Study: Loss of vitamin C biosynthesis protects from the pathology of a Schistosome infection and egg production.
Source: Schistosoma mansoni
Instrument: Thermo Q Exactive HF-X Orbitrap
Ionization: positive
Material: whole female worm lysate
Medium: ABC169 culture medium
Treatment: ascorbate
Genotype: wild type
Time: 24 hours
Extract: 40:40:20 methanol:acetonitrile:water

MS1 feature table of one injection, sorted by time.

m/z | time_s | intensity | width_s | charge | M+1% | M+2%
600.466 | 66 | 2.2e6 | 5 | - | - | -
99.080 | 66 | 2.1e6 | 9 | - | - | -
93.070 | 66 | 2.0e6 | 3 | - | - | -
113.059 | 66 | 1.9e6 | 7 | - | - | -
155.106 | 66 | 1.9e6 | 5 | - | - | -
854.568 | 66 | 1.8e6 | 11 | 1 | 61 | -
620.435 | 66 | 1.8e6 | 10 | - | - | -
576.409 | 66 | 1.7e6 | 9 | - | - | -
482.404 | 66 | 1.7e6 | 7 | - | - | -
151.111 | 66 | 1.7e6 | 3 | - | - | -
181.122 | 66 | 1.6e6 | 11 | - | - | -
490.263 | 66 | 1.6e6 | 6 | - | - | -
644.492 | 66 | 1.6e6 | 6 | - | - | -
379.304 | 66 | 1.6e6 | 6 | - | - | -
882.598 | 66 | 1.5e6 | 11 | 1 | 63 | -
488.356 | 66 | 1.5e6 | 5 | - | - | -
101.059 | 66 | 1.4e6 | 11 | - | - | -
223.169 | 66 | 1.4e6 | 3 | - | - | -
332.279 | 66 | 1.4e6 | 6 | - | - | -
425.135 | 66 | 1.3e6 | 5 | - | - | -
213.148 | 66 | 1.3e6 | 7 | - | - | -
318.190 | 66 | 1.3e6 | 6 | - | - | -
400.304 | 66 | 1.3e6 | 6 | - | - | -
708.487 | 66 | 1.2e6 | 6 | - | - | -
444.331 | 66 | 1.2e6 | 6 | - | - | -
376.305 | 66 | 1.2e6 | 9 | - | - | -
253.179 | 66 | 1.2e6 | 7 | - | - | -
344.206 | 66 | 1.2e6 | 7 | - | - | -
183.138 | 66 | 1.2e6 | 5 | - | - | -
267.171 | 66 | 1.1e6 | 9 | - | - | -
239.164 | 66 | 1.1e6 | 5 | - | - | -
167.143 | 66 | 1.1e6 | 5 | - | - | -
297.242 | 66 | 1.1e6 | 6 | - | - | -
526.430 | 66 | 1.1e6 | 8 | - | - | -
582.471 | 66 | 1.1e6 | 14 | - | - | -
377.191 | 66 | 1.1e6 | 5 | - | - | -
468.441 | 66 | 1.0e6 | 7 | - | - | -
137.132 | 66 | 9.5e5 | 12 | - | - | -
380.336 | 66 | 9.0e5 | 9 | - | - | -
390.248 | 66 | 8.6e5 | 9 | - | - | -
209.189 | 66 | 7.6e5 | 7 | - | - | -
79.052 | 66 | 6.5e5 | 11 | - | - | -
226.216 | 67 | 2.2e6 | 14 | - | - | -
440.357 | 67 | 2.1e6 | 9 | - | - | -
167.106 | 67 | 1.9e6 | 11 | - | - | -
211.132 | 67 | 1.9e6 | 10 | - | - | -
288.180 | 67 | 1.9e6 | 6 | - | - | -
822.598 | 67 | 1.8e6 | 12 | - | - | -
468.388 | 67 | 1.8e6 | 7 | - | - | -
532.383 | 67 | 1.8e6 | 7 | - | - | -
139.111 | 67 | 1.7e6 | 14 | - | - | -
358.221 | 67 | 1.7e6 | 7 | - | - | -
199.132 | 67 | 1.6e6 | 6 | - | - | -
570.457 | 67 | 1.6e6 | 6 | - | - | -
424.362 | 67 | 1.5e6 | 6 | - | - | -
540.446 | 67 | 1.5e6 | 7 | - | - | -
724.525 | 67 | 1.4e6 | 15 | - | - | -
792.552 | 67 | 1.4e6 | 15 | - | - | -
113.096 | 67 | 1.4e6 | 6 | - | - | -
341.149 | 67 | 1.4e6 | 9 | - | - | -
135.080 | 67 | 1.4e6 | 16 | - | - | -
115.039 | 67 | 1.3e6 | 9 | - | - | -
618.404 | 67 | 1.3e6 | 8 | - | - | -
484.383 | 67 | 1.3e6 | 9 | - | - | -
82.065 | 67 | 1.3e6 | 5 | - | - | -
367.164 | 67 | 1.2e6 | 12 | - | - | -
197.153 | 67 | 1.2e6 | 11 | - | - | -
165.127 | 67 | 1.2e6 | 8 | - | - | -
258.169 | 67 | 1.1e6 | 16 | - | - | -
265.106 | 67 | 1.1e6 | 11 | - | - | -
328.211 | 67 | 1.1e6 | 10 | - | - | -
225.148 | 67 | 1.1e6 | 6 | - | - | -
193.122 | 67 | 1.0e6 | 7 | - | - | -
880.583 | 67 | 1.0e6 | 16 | - | - | -
179.106 | 67 | 1.0e6 | 5 | - | - | -
887.633 | 67 | 9.7e5 | 11 | - | - | -
185.117 | 67 | 9.4e5 | 9 | - | - | -
750.541 | 67 | 9.1e5 | 15 | - | - | -
227.127 | 67 | 8.3e5 | 5 | - | - | -
403.174 | 67 | 8.1e5 | 7 | - | - | -
404.219 | 67 | 7.1e5 | 6 | - | - | -
257.198 | 67 | 7.0e5 | 6 | - | - | -
161.132 | 67 | 6.4e5 | 12 | - | - | -
408.367 | 67 | 6.2e5 | 7 | - | - | -
185.153 | 67 | 5.5e5 | 8 | - | - | -
124.120 | 67 | 5.4e5 | 10 | - | - | -
438.377 | 67 | 5.3e5 | 5 | - | - | -
209.117 | 67 | 4.8e5 | 8 | - | - | -
884.613 | 68 | 1.8e6 | 8 | 1 | 55 | -
230.175 | 68 | 1.5e6 | 12 | - | - | -
496.419 | 68 | 1.4e6 | 7 | - | - | -
296.294 | 68 | 1.1e6 | 12 | - | - | -
332.206 | 68 | 1.0e6 | 11 | - | - | -
826.595 | 68 | 1.0e6 | 9 | - | - | -
542.352 | 68 | 1.0e6 | 9 | - | - | -
79.052 | 68 | 9.8e5 | 11 | - | - | -
227.164 | 68 | 6.8e5 | 7 | - | - | -
574.378 | 69 | 1.2e6 | 10 | - | - | -
384.771 | 69 | 1.0e6 | 5 | - | - | -
662.431 | 69 | 1.0e6 | 6 | - | - | -
103.075 | 69 | 9.2e5 | 7 | - | - | -
274.164 | 69 | 8.7e5 | 9 | - | - | -
198.185 | 69 | 8.2e5 | 11 | - | - | -
210.112 | 69 | 7.6e5 | 16 | - | - | -
357.237 | 69 | 6.2e5 | 5 | - | - | -
740.555 | 69 | 6.0e5 | 8 | - | - | -
216.159 | 69 | 5.7e5 | 11 | - | - | -
302.195 | 69 | 5.0e5 | 9 | - | - | -
284.206 | 70 | 2.2e6 | 11 | - | - | -
840.637 | 70 | 2.1e6 | 14 | - | - | -
792.588 | 70 | 1.9e6 | 16 | 1 | 50 | -
376.232 | 70 | 1.8e6 | 12 | - | - | -
757.555 | 70 | 1.4e6 | 9 | - | - | -
766.536 | 70 | 1.4e6 | 9 | - | - | -
316.106 | 70 | 1.4e6 | 10 | - | - | -
246.169 | 70 | 9.9e5 | 10 | - | - | -
584.471 | 70 | 9.8e5 | 8 | - | - | -
779.540 | 70 | 9.7e5 | 6 | - | - | -
730.536 | 70 | 9.6e5 | 11 | 1 | 71 | -
300.470 | 70 | 8.0e5 | 20 | - | - | -
748.576 | 70 | 7.6e5 | 8 | - | - | -
89.617 | 70 | 7.4e5 | 12 | - | - | -
90.176 | 70 | 6.4e5 | 8 | - | - | -
195.640 | 70 | 6.4e5 | 7 | - | - | -
317.323 | 70 | 6.4e5 | 9 | - | - | -
881.586 | 70 | 5.9e5 | 7 | - | - | -
794.568 | 72 | 2.2e6 | 14 | 1 | 73 | -
771.607 | 72 | 1.9e6 | 12 | - | - | -
820.582 | 72 | 1.8e6 | 14 | 1 | 45 | -
223.153 | 72 | 1.6e6 | 8 | - | - | -
886.631 | 72 | 1.6e6 | 10 | - | - | -
169.085 | 72 | 1.2e6 | 8 | - | - | -
716.557 | 72 | 9.4e5 | 12 | - | - | -
778.537 | 72 | 7.6e5 | 11 | - | - | -
797.621 | 72 | 7.0e5 | 11 | - | - | -
802.592 | 72 | 4.9e5 | 8 | - | - | -
857.586 | 73 | 1.7e6 | 15 | - | - | -
225.413 | 73 | 1.5e6 | 11 | - | - | -
216.101 | 73 | 1.4e6 | 11 | - | - | -
153.091 | 73 | 1.4e6 | 17 | - | - | -
820.523 | 73 | 1.4e6 | 11 | - | - | -
169.122 | 73 | 8.6e5 | 18 | - | - | -
124.999 | 73 | 7.2e5 | 16 | - | - | -
704.521 | 73 | 6.3e5 | 8 | - | - | -
133.101 | 73 | 5.9e5 | 12 | - | - | -
207.137 | 73 | 5.5e5 | 11 | - | - | -
251.185 | 74 | 1.1e6 | 6 | - | - | -
198.148 | 74 | 1.1e6 | 14 | - | - | -
200.128 | 74 | 9.9e5 | 14 | - | - | -
228.195 | 74 | 9.8e5 | 11 | - | - | -
245.136 | 74 | 7.8e5 | 11 | - | - | -
720.588 | 74 | 6.9e5 | 14 | - | - | -
147.116 | 74 | 5.7e5 | 7 | - | - | -
798.539 | 74 | 4.4e5 | 6 | - | - | -
558.347 | 75 | 1.9e6 | 5 | - | - | -
766.572 | 75 | 1.9e6 | 14 | 1 | 48 | -
824.613 | 75 | 1.8e6 | 12 | - | - | -
90.065 | 75 | 1.7e6 | 11 | - | - | -
166.046 | 75 | 1.5e6 | 9 | - | - | -
602.372 | 75 | 1.5e6 | 6 | - | - | -
84.508 | 75 | 1.5e6 | 12 | - | - | -
272.185 | 75 | 1.3e6 | 7 | - | - | -
742.573 | 75 | 1.3e6 | 8 | - | - | -
773.587 | 75 | 1.3e6 | 11 | - | - | -
244.190 | 75 | 1.2e6 | 12 | - | - | -
87.062 | 75 | 1.1e6 | 11 | - | - | -
73.065 | 75 | 1.1e6 | 12 | - | - | -
718.537 | 75 | 1.1e6 | 9 | - | - | -
214.143 | 75 | 1.0e6 | 8 | - | - | -
183.101 | 75 | 1.0e6 | 14 | - | - | -
184.133 | 75 | 9.3e5 | 15 | - | - | -
690.425 | 75 | 9.1e5 | 6 | - | - | -
167.083 | 75 | 8.2e5 | 10 | - | - | -
257.057 | 75 | 7.3e5 | 14 | - | - | -
804.607 | 75 | 7.1e5 | 9 | - | - | -
156.101 | 75 | 6.7e5 | 14 | - | - | -
106.065 | 75 | 6.2e5 | 8 | - | - | -
77.868 | 75 | 5.8e5 | 15 | - | - | -
177.127 | 75 | 5.1e5 | 8 | - | - | -
757.621 | 76 | 2.2e6 | 9 | 1 | 31 | -
244.154 | 76 | 2.2e6 | 5 | - | - | -
255.158 | 76 | 2.2e6 | 7 | - | - | -
520.331 | 76 | 2.0e6 | 5 | - | - | -
608.384 | 76 | 1.7e6 | 6 | - | - | -
170.153 | 76 | 1.3e6 | 10 | - | - | -
154.122 | 76 | 1.2e6 | 6 | - | - | -
139.075 | 76 | 1.2e6 | 8 | - | - | -
689.557 | 76 | 8.9e5 | 7 | - | - | -
124.086 | 76 | 7.3e5 | 8 | - | - | -
622.406 | 76 | 6.7e5 | 6 | - | - | -
217.162 | 76 | 6.1e5 | 9 | - | - | -
634.478 | 76 | 5.8e5 | 8 | - | - | -
100.075 | 76 | 5.3e5 | 11 | - | - | -
93.057 | 76 | 5.1e5 | 7 | - | - | -
203.139 | 77 | 2.1e6 | 6 | - | - | -
84.044 | 77 | 2.0e6 | 11 | - | - | -
165.031 | 77 | 2.0e6 | 9 | - | - | -
217.133 | 77 | 2.0e6 | 6 | - | - | -
721.583 | 77 | 1.9e6 | 7 | - | - | -
673.526 | 77 | 1.7e6 | 6 | - | - | -
